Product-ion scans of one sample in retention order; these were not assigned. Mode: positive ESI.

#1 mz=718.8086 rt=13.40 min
366.182 [6.2] 384.214 [5.5] 418.728 [5.6] 483.287 [6.3] 489.241 [7.5] 497.257 [9.8] 497.796 [8.3] 498.270 [11.7]
524.167 [9.9] 539.244 [11.3] 539.710 [9.3] 540.243 [5.8] 546.151 [5.5] 553.215 [100.0] 553.700 [57.7] 554.191 [46.9]
554.709 [19.8] 617.739 [6.3] 692.286 [6.2] 709.807 [18.4] 710.317 [15.0] 710.803 [13.3]

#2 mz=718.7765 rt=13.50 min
253.109 [11.8] 366.189 [13.4] 384.108 [5.7] 489.174 [7.8] 497.302 [16.4] 498.247 [18.4] 524.181 [11.5] 539.235 [8.5]
539.728 [8.7] 544.204 [7.0] 544.705 [6.5] 553.240 [100.0] 553.721 [50.5] 554.213 [46.4] 554.702 [14.6] 555.229 [8.1]
689.352 [7.7] 692.235 [5.8] 709.297 [7.3] 709.798 [19.0] 710.306 [22.3] 710.813 [23.6]

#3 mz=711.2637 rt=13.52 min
497.287 [16.9] 508.191 [7.5] 532.261 [7.0] 545.225 [51.9] 545.741 [24.5] 546.237 [33.7] 546.719 [13.0] 547.231 [10.4]
619.803 [7.3] 628.236 [16.7] 628.812 [11.2] 670.321 [9.8] 679.343 [19.8] 679.791 [14.9] 680.318 [11.1] 693.491 [100.0]
694.510 [45.3] 700.322 [14.4] 700.804 [22.2] 701.319 [16.2] 701.782 [14.0] 702.770 [8.5]

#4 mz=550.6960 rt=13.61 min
282.308 [7.2] 294.267 [100.0] 295.270 [18.0] 300.255 [21.4] 301.230 [3.0] 370.273 [54.8] 370.774 [28.9] 371.269 [12.0]
371.792 [6.7] 532.484 [6.2] 533.322 [2.7] 534.413 [3.9]

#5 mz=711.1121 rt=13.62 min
255.111 [6.9] 368.143 [11.3] 490.224 [6.7] 497.168 [6.2] 524.206 [10.7] 531.227 [8.6] 531.650 [7.8] 532.204 [10.7]
545.223 [100.0] 545.709 [47.7] 546.209 [50.0] 546.728 [29.4] 547.253 [13.4] 679.357 [7.0] 680.326 [6.6] 682.324 [7.3]
693.508 [41.1] 694.432 [20.6] 694.667 [5.6] 701.300 [8.5] 701.816 [21.1] 702.253 [10.7]

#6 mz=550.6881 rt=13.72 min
211.090 [2.4] 265.218 [2.3] 282.297 [7.6] 294.257 [100.0] 295.264 [15.0] 300.259 [14.3] 301.232 [3.4] 367.984 [2.3]
368.239 [3.4] 370.307 [8.0] 393.123 [2.0] 425.167 [2.2] 447.248 [2.1] 465.244 [3.5] 467.241 [10.0] 505.243 [2.1]
507.303 [3.7] 531.292 [2.2] 532.506 [8.9] 533.171 [2.1] 533.460 [4.8] 534.338 [2.5]

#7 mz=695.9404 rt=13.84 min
207.152 [3.0] 249.098 [2.8] 251.132 [18.4] 252.106 [10.0] 293.159 [22.0] 294.174 [3.6] 337.218 [12.5] 338.197 [6.6]
340.210 [2.1] 365.220 [13.6] 366.204 [3.3] 379.335 [2.1] 407.241 [2.0] 433.294 [10.1] 434.339 [7.5] 660.542 [4.4]
677.491 [100.0] 678.526 [51.9] 679.517 [9.4]

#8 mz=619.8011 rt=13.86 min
189.151 [4.3] 203.149 [3.1] 227.151 [3.4] 229.226 [3.1] 231.208 [2.9] 241.146 [2.6] 243.232 [2.9] 257.247 [3.4]
297.265 [2.4] 299.247 [2.8] 315.178 [2.8] 383.341 [4.3] 411.242 [4.0] 423.293 [2.5] 515.482 [3.3] 519.497 [4.1]
533.396 [4.6] 583.451 [10.0] 584.507 [3.0] 601.450 [100.0] 602.428 [33.3] 603.424 [3.0]

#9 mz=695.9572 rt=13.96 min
207.061 [2.1] 208.069 [3.9] 249.197 [4.1] 251.115 [18.4] 253.084 [2.7] 291.202 [2.2] 293.181 [13.8] 294.198 [2.2]
337.194 [15.2] 338.125 [2.9] 365.239 [15.9] 366.153 [3.5] 413.313 [2.7] 419.342 [2.7] 433.275 [3.4] 434.310 [9.8]
660.541 [2.3] 677.522 [100.0] 678.503 [38.4] 679.603 [7.0] 686.210 [3.3] 693.393 [3.4]

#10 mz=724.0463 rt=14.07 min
251.092 [21.3] 279.108 [6.1] 293.209 [17.9] 337.226 [12.3] 365.211 [11.1] 366.247 [6.9] 433.321 [13.8] 434.364 [6.4]
459.398 [5.8] 483.185 [16.5] 511.164 [5.4] 538.186 [22.2] 539.190 [11.7] 672.321 [5.8] 694.575 [7.1] 705.557 [100.0]
706.476 [37.3] 706.623 [7.7] 707.575 [13.3] 714.884 [6.1] 715.331 [10.0] 715.816 [4.9]

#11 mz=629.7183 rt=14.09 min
191.130 [9.3] 203.231 [10.1] 217.204 [13.8] 231.196 [13.2] 243.184 [14.8] 259.212 [14.1] 271.303 [10.5] 297.225 [11.6]
325.228 [18.3] 339.295 [10.2] 379.288 [9.3] 407.361 [13.4] 433.368 [11.1] 463.430 [18.8] 479.365 [9.1] 489.417 [19.8]
519.420 [25.9] 533.431 [13.5] 543.435 [31.4] 544.463 [19.4] 611.506 [100.0] 612.513 [37.9]

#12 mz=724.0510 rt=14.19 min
251.086 [9.5] 255.012 [7.9] 293.129 [8.7] 337.252 [14.3] 367.942 [7.4] 434.323 [10.6] 467.193 [13.4] 482.679 [9.4]
483.173 [8.5] 524.199 [33.6] 524.717 [9.1] 525.178 [11.9] 538.212 [100.0] 538.696 [42.8] 539.192 [32.9] 572.700 [9.6]
673.211 [9.4] 705.540 [60.2] 706.595 [22.6] 715.859 [21.3] 716.321 [27.0] 716.788 [10.3]

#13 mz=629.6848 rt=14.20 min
189.136 [15.0] 203.216 [17.1] 213.091 [16.2] 259.175 [13.8] 285.240 [14.6] 325.272 [13.2] 327.260 [16.7] 351.261 [14.0]
353.287 [14.0] 369.302 [15.7] 433.382 [19.1] 435.397 [13.5] 463.434 [14.0] 489.454 [28.0] 519.441 [14.3] 533.493 [14.2]
543.457 [38.3] 544.429 [13.3] 547.429 [16.6] 610.441 [22.6] 611.543 [100.0] 612.513 [42.3]

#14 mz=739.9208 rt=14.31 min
366.193 [13.4] 384.250 [8.1] 496.171 [5.6] 497.286 [20.1] 497.746 [7.4] 498.231 [9.3] 524.117 [10.1] 539.220 [18.4]
539.770 [7.7] 540.270 [9.0] 540.754 [6.5] 553.208 [100.0] 553.700 [54.7] 554.173 [35.4] 554.701 [17.9] 555.223 [6.7]
582.276 [6.4] 688.327 [6.3] 730.844 [28.3] 731.341 [10.7] 731.804 [11.4] 732.318 [6.2]

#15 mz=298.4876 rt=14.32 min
120.959 [52.3] 143.985 [18.7] 156.990 [23.4] 180.033 [59.5] 186.928 [23.5] 208.178 [50.3] 215.053 [26.8] 221.022 [54.3]
223.115 [25.7] 224.084 [18.7] 226.249 [82.3] 236.875 [100.0] 251.264 [38.7] 255.741 [44.8] 268.272 [20.5] 270.323 [85.0]
270.775 [49.8] 271.029 [42.3] 279.100 [43.0] 279.302 [37.1] 280.192 [29.5] 281.099 [62.3]

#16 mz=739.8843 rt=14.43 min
366.181 [6.5] 497.273 [8.3] 497.755 [5.9] 524.180 [7.9] 552.239 [10.8] 553.244 [53.6] 553.737 [29.2] 554.237 [27.0]
554.696 [6.1] 555.165 [7.9] 688.269 [5.6] 688.805 [5.5] 689.320 [6.6] 719.555 [48.8] 720.528 [26.2] 721.539 [5.9]
730.841 [11.9] 731.319 [12.7] 731.826 [11.1] 732.303 [5.4] 735.534 [10.8] 737.532 [100.0]

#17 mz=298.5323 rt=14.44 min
108.928 [22.2] 137.022 [13.4] 162.053 [19.1] 175.115 [13.8] 179.987 [68.0] 186.964 [15.8] 197.928 [15.4] 198.991 [48.2]
199.928 [12.4] 239.147 [14.1] 252.735 [57.8] 268.244 [51.6] 269.023 [63.0] 271.273 [14.6] 272.178 [18.1] 275.178 [15.9]
279.162 [100.0] 279.348 [16.3] 280.087 [78.1] 280.712 [53.3] 282.335 [13.9] 289.084 [18.4]

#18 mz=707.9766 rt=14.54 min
278.178 [7.4] 464.350 [7.6] 487.340 [8.2] 525.138 [9.7] 567.290 [10.2] 571.272 [11.0] 587.322 [13.1] 588.378 [14.9]
604.303 [16.4] 607.245 [9.6] 621.403 [82.6] 646.235 [14.8] 651.116 [7.6] 655.334 [7.9] 663.349 [22.9] 664.378 [11.0]
677.460 [10.2] 689.535 [100.0] 690.519 [23.3] 690.696 [8.0] 691.469 [70.7] 692.427 [14.5]

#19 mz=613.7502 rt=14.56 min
176.959 [37.0] 217.166 [33.3] 227.197 [42.3] 232.280 [33.6] 243.164 [38.6] 245.215 [45.2] 311.275 [36.8] 353.257 [31.6]
354.971 [56.3] 355.971 [49.1] 357.042 [100.0] 380.898 [41.7] 381.250 [47.1] 450.467 [31.0] 461.309 [43.7] 477.434 [32.2]
489.344 [38.7] 503.376 [31.1] 517.425 [33.7] 531.414 [83.8] 557.307 [31.8] 558.507 [41.7]

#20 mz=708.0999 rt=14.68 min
233.235 [4.0] 249.084 [5.9] 264.133 [3.9] 418.180 [4.2] 453.198 [4.9] 551.221 [5.7] 587.278 [9.6] 593.367 [3.4]
603.304 [5.0] 605.522 [3.6] 607.290 [13.8] 608.319 [4.5] 621.382 [4.8] 651.472 [5.4] 660.286 [3.3] 663.409 [13.2]
664.493 [3.6] 669.585 [3.7] 691.457 [100.0] 692.483 [30.9] 703.332 [3.5] 705.475 [11.9]

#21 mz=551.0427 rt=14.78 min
283.110 [8.4] 294.256 [4.4] 298.339 [100.0] 299.343 [20.6] 300.235 [4.6] 303.270 [5.6] 343.111 [3.0] 349.070 [3.3]
363.178 [3.2] 393.139 [8.2] 425.154 [4.8] 426.182 [5.3] 453.213 [3.4] 463.388 [4.0] 465.229 [8.6] 493.246 [2.9]
505.184 [3.4] 521.416 [4.8] 533.308 [6.0] 534.721 [6.8] 535.348 [68.7] 536.471 [3.0]

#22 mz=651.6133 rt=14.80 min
313.165 [8.4] 337.225 [5.4] 371.282 [23.4] 405.266 [10.4] 479.273 [7.6] 483.326 [9.5] 511.409 [5.4] 551.328 [7.4]
568.803 [7.7] 595.370 [5.6] 607.365 [6.5] 613.180 [6.6] 621.500 [8.1] 631.391 [10.1] 632.362 [7.7] 632.589 [5.7]
633.374 [17.3] 633.559 [8.5] 634.426 [9.1] 645.434 [8.0] 646.429 [7.9] 649.362 [100.0]

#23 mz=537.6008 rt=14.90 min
197.072 [13.9] 213.057 [3.3] 255.111 [100.0] 256.142 [9.4] 261.128 [3.4] 297.178 [2.3] 334.178 [2.5] 340.366 [2.5]
377.085 [3.9] 391.180 [3.7] 393.191 [2.8] 412.150 [2.3] 466.241 [2.1] 475.177 [2.1] 477.320 [2.1] 479.530 [3.9]
491.420 [18.7] 492.316 [4.0] 502.022 [2.1] 519.227 [3.0] 520.386 [5.8] 521.384 [2.3]

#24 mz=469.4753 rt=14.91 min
264.303 [24.1] 265.090 [35.0] 266.085 [23.6] 283.092 [52.5] 284.202 [42.4] 300.176 [31.8] 329.139 [25.5] 329.697 [29.4]
331.236 [33.6] 336.149 [32.1] 337.068 [23.8] 339.244 [74.2] 399.111 [25.7] 407.186 [30.6] 409.407 [24.1] 413.241 [48.3]
419.183 [32.1] 419.756 [34.0] 425.272 [37.7] 435.679 [26.7] 451.278 [100.0] 452.312 [42.1]

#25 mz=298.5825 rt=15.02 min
114.116 [13.0] 142.991 [5.4] 153.053 [39.0] 158.173 [2.2] 179.991 [40.6] 186.983 [20.0] 233.178 [19.5] 239.022 [10.5]
249.991 [5.8] 250.803 [19.0] 253.015 [43.5] 254.052 [6.5] 255.209 [7.1] 256.224 [30.4] 268.303 [31.9] 278.932 [27.0]
279.297 [7.0] 280.110 [100.0] 280.961 [34.5]

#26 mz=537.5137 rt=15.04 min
197.112 [14.6] 213.149 [13.0] 253.062 [10.4] 255.115 [100.0] 256.101 [10.5] 271.068 [6.9] 284.287 [7.4] 367.126 [7.9]
425.174 [8.2] 435.403 [6.4] 471.284 [5.9] 479.345 [6.7] 491.093 [6.4] 491.387 [14.2] 492.494 [9.1] 493.387 [9.1]
497.226 [34.5] 502.367 [5.7] 503.285 [5.7] 518.498 [7.5] 519.282 [9.6] 520.076 [6.4]

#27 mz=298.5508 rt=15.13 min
100.050 [46.9] 110.110 [13.0] 124.991 [41.8] 158.143 [3.9] 163.178 [9.4] 172.053 [8.7] 179.959 [46.6] 186.990 [12.0]
200.051 [14.6] 203.241 [22.6] 252.270 [14.5] 252.766 [7.5] 253.086 [74.7] 254.834 [22.4] 279.115 [31.4] 280.030 [100.0]
280.246 [73.9] 281.135 [2.5]

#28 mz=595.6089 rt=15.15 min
213.071 [4.9] 255.094 [29.7] 256.165 [3.9] 271.128 [19.7] 273.201 [3.0] 313.173 [100.0] 314.166 [11.2] 331.126 [2.4]
509.231 [3.2] 577.359 [3.7]

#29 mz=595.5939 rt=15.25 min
213.081 [5.2] 255.131 [39.3] 256.163 [7.4] 271.126 [19.2] 272.170 [4.8] 273.145 [2.4] 313.153 [100.0] 314.158 [13.6]
331.135 [4.7] 347.070 [2.4] 470.220 [2.0] 509.163 [12.0] 510.250 [2.5] 519.430 [2.6] 537.345 [3.4] 551.398 [2.6]
576.279 [3.3] 577.314 [7.7] 578.308 [2.0] 579.425 [3.9] 593.465 [2.4]

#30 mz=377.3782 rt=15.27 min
169.080 [9.7] 183.096 [13.5] 185.083 [11.2] 195.052 [20.6] 197.120 [12.2] 209.077 [13.1] 213.116 [8.0] 225.228 [12.1]
227.096 [14.7] 237.121 [14.2] 249.106 [19.0] 250.176 [10.6] 251.158 [72.2] 252.130 [17.7] 253.163 [41.6] 254.127 [9.4]
265.206 [10.3] 283.242 [23.3] 293.198 [100.0] 294.231 [14.5] 297.215 [13.1] 307.235 [21.0]

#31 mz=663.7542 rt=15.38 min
495.282 [24.7] 496.275 [16.7] 551.303 [86.0] 552.256 [37.4] 553.421 [5.9] 607.315 [100.0] 608.286 [28.1] 609.348 [2.1]

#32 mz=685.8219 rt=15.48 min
283.178 [39.3] 353.053 [99.0] 372.900 [36.0] 429.014 [36.3] 430.334 [81.3] 511.179 [18.1] 533.357 [44.5] 551.178 [37.0]
551.712 [14.6] 555.271 [12.7] 558.303 [38.7] 568.178 [24.0] 572.334 [20.2] 574.181 [21.5] 599.174 [9.4] 640.458 [12.1]
649.302 [9.4] 651.460 [73.6] 653.352 [50.3] 657.273 [44.9] 669.339 [70.0] 683.348 [100.0]

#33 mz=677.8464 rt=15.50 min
207.127 [9.1] 251.129 [55.9] 265.131 [4.4] 266.041 [5.5] 279.086 [7.2] 280.125 [4.6] 334.349 [4.8] 347.229 [21.7]
348.258 [18.6] 349.247 [9.3] 373.319 [9.1] 401.208 [4.8] 415.440 [6.3] 531.178 [5.7] 542.274 [4.7] 564.147 [5.0]
659.449 [100.0] 660.147 [4.6] 660.538 [37.9] 662.518 [12.1] 675.309 [9.0] 675.535 [5.0]

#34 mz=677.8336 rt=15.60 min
207.140 [23.4] 208.041 [14.8] 223.081 [21.6] 251.162 [46.4] 279.148 [35.4] 307.194 [12.4] 324.273 [17.7] 347.137 [17.8]
348.336 [15.1] 358.242 [21.1] 510.805 [13.5] 551.262 [16.3] 554.116 [13.8] 555.406 [12.6] 563.256 [16.0] 564.325 [15.6]
601.380 [13.3] 603.549 [22.5] 659.458 [100.0] 660.488 [49.0] 661.464 [44.7] 675.370 [14.3]

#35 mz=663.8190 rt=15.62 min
495.266 [23.5] 496.223 [17.6] 497.316 [4.7] 543.383 [5.9] 549.412 [2.3] 551.303 [73.6] 552.266 [40.3] 553.328 [4.9]
607.336 [100.0] 607.902 [2.3] 608.312 [27.6] 609.285 [2.5]

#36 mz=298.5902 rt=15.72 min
125.134 [8.3] 180.990 [55.4] 186.928 [38.7] 199.147 [64.2] 211.210 [60.8] 222.119 [25.4] 228.055 [8.7] 229.115 [27.1]
236.147 [52.7] 237.115 [28.9] 238.241 [31.2] 240.303 [50.3] 250.772 [76.8] 253.116 [17.8] 255.084 [28.2] 256.204 [8.2]
269.239 [17.3] 270.275 [36.7] 279.271 [100.0] 279.991 [7.6] 281.146 [61.5] 281.990 [48.0]

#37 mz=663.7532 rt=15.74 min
336.178 [3.6] 481.198 [2.3] 490.379 [2.1] 495.244 [27.5] 496.242 [17.1] 497.206 [2.5] 543.301 [11.7] 544.309 [2.1]
549.242 [5.4] 551.278 [84.7] 551.759 [2.0] 552.292 [41.8] 553.314 [6.5] 607.305 [100.0] 608.332 [29.5] 609.258 [3.4]

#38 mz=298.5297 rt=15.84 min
205.115 [8.7] 219.146 [6.9] 252.958 [22.1] 254.217 [41.0] 257.146 [21.0] 267.146 [10.7] 279.241 [29.2] 279.999 [100.0]
280.188 [13.2]

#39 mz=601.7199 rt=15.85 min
283.190 [2.0] 349.134 [100.0] 350.181 [13.1] 415.165 [2.2] 459.331 [17.7] 460.236 [4.5] 472.233 [2.3] 545.338 [3.9]
545.501 [2.2] 584.806 [2.5] 599.377 [3.0]

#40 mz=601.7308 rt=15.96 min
233.093 [4.2] 265.335 [2.1] 349.158 [100.0] 350.194 [19.7] 351.175 [2.1] 371.191 [3.0] 459.324 [11.8] 460.387 [3.1]
471.471 [6.1] 485.401 [2.8] 486.304 [2.2] 545.456 [8.3] 556.299 [2.8] 561.293 [2.2] 572.251 [2.6] 585.180 [2.7]
599.357 [6.5] 599.521 [2.4] 600.230 [8.3]

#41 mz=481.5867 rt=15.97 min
195.066 [2.1] 201.116 [2.8] 226.213 [2.2] 239.206 [2.3] 277.197 [2.4] 283.160 [14.3] 284.234 [2.1] 325.219 [19.9]
326.172 [6.2] 341.163 [6.6] 353.184 [3.1] 355.189 [100.0] 356.193 [24.4] 357.263 [5.9] 365.116 [2.4] 421.272 [2.4]
435.299 [3.1] 453.275 [5.3] 464.233 [4.3] 464.943 [3.3] 465.310 [6.4] 466.310 [2.1]

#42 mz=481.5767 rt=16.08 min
177.016 [6.6] 217.106 [7.3] 226.158 [7.2] 239.135 [31.6] 265.249 [12.3] 283.150 [84.8] 325.132 [11.9] 326.180 [7.0]
355.217 [77.5] 356.229 [27.4] 399.247 [10.2] 434.930 [7.8] 435.273 [25.4] 436.303 [11.9] 453.265 [13.5] 458.856 [7.2]
460.766 [6.7] 462.381 [10.5] 463.274 [21.8] 464.284 [26.2] 464.919 [9.3] 465.278 [100.0]

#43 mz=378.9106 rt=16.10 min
151.055 [22.9] 157.115 [24.5] 159.086 [29.3] 171.119 [44.4] 173.174 [24.2] 183.085 [23.3] 185.146 [27.0] 195.027 [53.2]
197.090 [24.3] 199.141 [31.6] 211.190 [22.4] 213.151 [26.7] 251.103 [51.5] 253.207 [52.1] 266.063 [21.8] 293.192 [100.0]
295.228 [42.7] 307.197 [26.5] 309.269 [42.6] 333.184 [23.9] 335.146 [21.7] 359.193 [26.4]

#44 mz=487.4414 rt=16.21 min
177.021 [9.1] 253.194 [11.8] 264.232 [16.9] 265.098 [9.5] 305.137 [88.7] 306.149 [13.9] 315.133 [22.9] 317.274 [13.3]
368.349 [10.6] 417.084 [9.9] 429.273 [45.1] 441.274 [38.4] 443.365 [25.0] 444.240 [20.0] 445.230 [100.0] 446.201 [11.1]
467.411 [16.4] 468.363 [12.2] 469.359 [15.2] 470.283 [14.8] 471.213 [16.6] 485.264 [53.9]

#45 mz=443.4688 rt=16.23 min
133.101 [12.9] 185.097 [14.7] 261.068 [100.0] 266.928 [11.2] 271.060 [44.0] 311.287 [21.9] 315.140 [27.3] 316.202 [11.2]
328.170 [18.8] 330.303 [11.3] 371.149 [13.6] 384.419 [14.6] 385.228 [34.0] 387.134 [21.5] 397.227 [34.1] 399.080 [17.5]
399.236 [11.0] 423.342 [26.0] 424.141 [18.1] 425.352 [44.0] 426.308 [12.2] 427.254 [49.9]

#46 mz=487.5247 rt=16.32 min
204.116 [9.3] 277.205 [9.6] 280.209 [9.2] 305.123 [71.7] 306.130 [11.6] 315.027 [26.9] 315.235 [8.9] 396.303 [13.8]
427.290 [14.3] 429.309 [35.8] 440.867 [12.3] 441.270 [24.2] 442.263 [12.9] 443.215 [14.7] 445.230 [100.0] 446.259 [10.8]
447.177 [16.0] 467.834 [8.8] 469.169 [19.6] 471.172 [13.6] 471.397 [9.0] 479.334 [17.5]

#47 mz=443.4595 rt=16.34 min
261.086 [100.0] 271.120 [30.3] 315.139 [13.5] 343.180 [14.8] 351.148 [13.7] 355.251 [11.7] 367.273 [30.0] 368.279 [11.7]
371.139 [12.6] 380.178 [11.7] 383.365 [13.6] 385.321 [47.6] 396.171 [13.4] 397.268 [25.1] 399.071 [18.6] 399.364 [15.1]
403.255 [13.6] 415.079 [15.7] 425.237 [21.0] 426.162 [11.1] 427.267 [19.1] 441.330 [14.6]

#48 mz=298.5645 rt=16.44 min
169.022 [25.6] 180.022 [60.5] 180.991 [36.2] 184.022 [18.9] 185.049 [4.9] 199.991 [19.7] 256.303 [21.3] 279.135 [2.8]
280.089 [100.0] 281.110 [7.6] 281.924 [5.2] 282.149 [22.0]

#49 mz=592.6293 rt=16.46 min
175.166 [6.0] 283.188 [3.5] 299.287 [3.6] 342.222 [12.3] 388.309 [5.6] 418.318 [3.7] 429.509 [3.8] 437.206 [6.8]
509.307 [5.0] 531.303 [3.6] 533.299 [4.3] 545.280 [6.9] 562.350 [4.4] 564.443 [7.2] 573.277 [14.0] 574.375 [100.0]
574.884 [4.2] 575.362 [29.5] 576.446 [6.9] 577.201 [4.2] 589.473 [5.0] 590.376 [20.5]

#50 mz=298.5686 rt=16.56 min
156.177 [11.2] 219.051 [14.6] 219.959 [33.6] 226.146 [39.5] 227.083 [18.0] 229.959 [6.8] 244.740 [20.5] 251.163 [48.6]
253.147 [64.4] 254.116 [18.6] 270.197 [100.0] 279.240 [25.8]

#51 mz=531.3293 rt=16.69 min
177.094 [16.8] 273.166 [12.0] 331.140 [10.9] 349.173 [100.0] 350.148 [19.3] 404.361 [13.6] 411.251 [16.5] 412.425 [11.4]
429.376 [18.8] 431.193 [20.7] 447.321 [11.8] 471.277 [15.1] 473.368 [33.0] 482.371 [18.7] 485.282 [45.4] 486.226 [16.1]
487.270 [21.1] 489.251 [16.6] 513.346 [33.1] 514.355 [12.9] 515.318 [14.7] 529.326 [44.2]

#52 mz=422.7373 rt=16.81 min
134.131 [11.7] 148.090 [7.7] 195.110 [8.1] 239.063 [2.2] 296.216 [3.0] 321.089 [4.0] 322.232 [6.4] 336.253 [100.0]
337.258 [30.1] 338.271 [2.3] 350.319 [11.5] 351.278 [5.1] 364.326 [2.6] 377.297 [8.2] 378.219 [2.1]

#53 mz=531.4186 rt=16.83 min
176.937 [16.1] 177.113 [13.4] 259.151 [20.0] 265.117 [16.4] 333.272 [19.0] 344.160 [14.2] 349.113 [100.0] 350.184 [26.5]
453.086 [12.3] 471.424 [12.5] 473.336 [36.4] 475.225 [12.7] 485.322 [44.7] 486.208 [17.3] 487.306 [26.7] 489.218 [24.6]
491.264 [19.9] 498.305 [11.9] 512.305 [23.4] 513.358 [28.1] 515.260 [23.5] 529.408 [41.0]

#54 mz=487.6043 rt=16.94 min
220.991 [7.8] 247.111 [8.8] 255.164 [6.8] 264.265 [10.5] 297.180 [11.3] 305.087 [65.6] 315.112 [17.9] 349.182 [9.6]
367.301 [13.6] 402.323 [7.3] 411.127 [9.6] 426.443 [13.6] 429.309 [26.1] 437.409 [11.3] 441.325 [20.0] 442.305 [15.0]
443.110 [8.6] 444.331 [10.2] 445.263 [100.0] 446.264 [21.1] 471.273 [22.3] 472.136 [9.1]

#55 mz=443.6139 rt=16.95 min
261.056 [100.0] 262.170 [18.5] 271.101 [22.7] 274.991 [28.4] 313.207 [14.8] 323.224 [15.8] 339.076 [16.1] 343.182 [22.8]
367.240 [14.2] 371.195 [20.4] 382.231 [19.4] 385.049 [14.8] 385.254 [36.6] 397.315 [22.2] 399.184 [46.9] 401.240 [21.7]
422.241 [14.9] 425.272 [23.3] 426.369 [17.4] 427.059 [27.2] 427.284 [17.1] 441.376 [28.3]

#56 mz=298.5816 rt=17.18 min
100.015 [5.1] 125.112 [40.8] 139.022 [25.9] 179.859 [7.5] 195.988 [11.3] 198.053 [100.0] 210.954 [6.5] 211.991 [55.9]
214.804 [95.4] 220.960 [24.5] 228.990 [14.6] 240.959 [21.1] 251.178 [31.8] 253.119 [34.6] 253.278 [12.5] 254.082 [7.6]
267.239 [23.3] 268.209 [16.8] 279.772 [54.1] 280.064 [22.2] 281.209 [6.9] 296.116 [70.6]

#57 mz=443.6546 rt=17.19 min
213.166 [15.9] 226.917 [15.0] 261.088 [100.0] 271.170 [15.2] 288.121 [15.6] 303.207 [17.1] 311.330 [38.2] 315.089 [34.0]
358.928 [16.2] 367.374 [17.7] 384.373 [16.1] 385.284 [47.5] 387.184 [17.2] 397.325 [17.1] 398.237 [16.8] 399.228 [72.7]
403.241 [27.0] 424.329 [20.1] 424.958 [41.0] 425.236 [16.5] 427.333 [29.1] 441.265 [26.8]

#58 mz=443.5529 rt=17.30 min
158.985 [16.3] 174.997 [11.8] 238.088 [12.0] 247.186 [25.4] 261.069 [100.0] 271.137 [18.4] 280.053 [11.3] 311.249 [24.8]
315.157 [21.4] 317.063 [10.2] 337.214 [15.3] 384.266 [10.8] 385.186 [39.4] 386.211 [11.9] 397.194 [24.3] 398.219 [11.2]
399.252 [41.5] 403.001 [12.3] 425.225 [32.0] 426.304 [32.3] 427.194 [22.0] 441.325 [18.0]

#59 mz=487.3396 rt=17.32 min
191.080 [9.4] 217.048 [9.5] 265.237 [11.0] 305.087 [59.9] 306.186 [10.6] 315.048 [19.5] 315.242 [11.8] 359.160 [14.9]
367.268 [16.3] 425.894 [8.9] 429.337 [30.2] 430.401 [11.4] 441.255 [32.7] 442.333 [13.2] 443.258 [17.2] 444.206 [16.2]
445.195 [100.0] 446.229 [10.6] 468.058 [9.0] 469.355 [11.0] 471.255 [14.1] 485.396 [27.8]

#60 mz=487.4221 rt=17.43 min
244.072 [17.0] 305.126 [64.7] 315.089 [19.6] 339.070 [8.3] 367.395 [8.3] 419.273 [8.7] 427.244 [7.0] 429.352 [24.8]
441.340 [19.2] 443.233 [9.1] 444.296 [7.3] 445.171 [100.0] 446.276 [13.7] 447.491 [7.3] 453.393 [7.8] 457.683 [8.4]
467.348 [14.0] 468.383 [7.1] 469.385 [16.1] 471.371 [9.2] 485.180 [18.0] 485.380 [33.1]

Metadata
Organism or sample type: Fungi
Acquired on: amaZon X
Preparation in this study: Crude extracts of fungal strains in pure culture analysed by UPLC-ESI-MS/MS on an amaZon X ion trap.
Sample: setting: root endosphere isolate; method: UPLC-ESI-MS/MS, amaZon X; material: crude extract of pure fungal culture
Title: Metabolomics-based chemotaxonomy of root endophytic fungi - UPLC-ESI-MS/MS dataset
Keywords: Endophytes, Fungi
Repository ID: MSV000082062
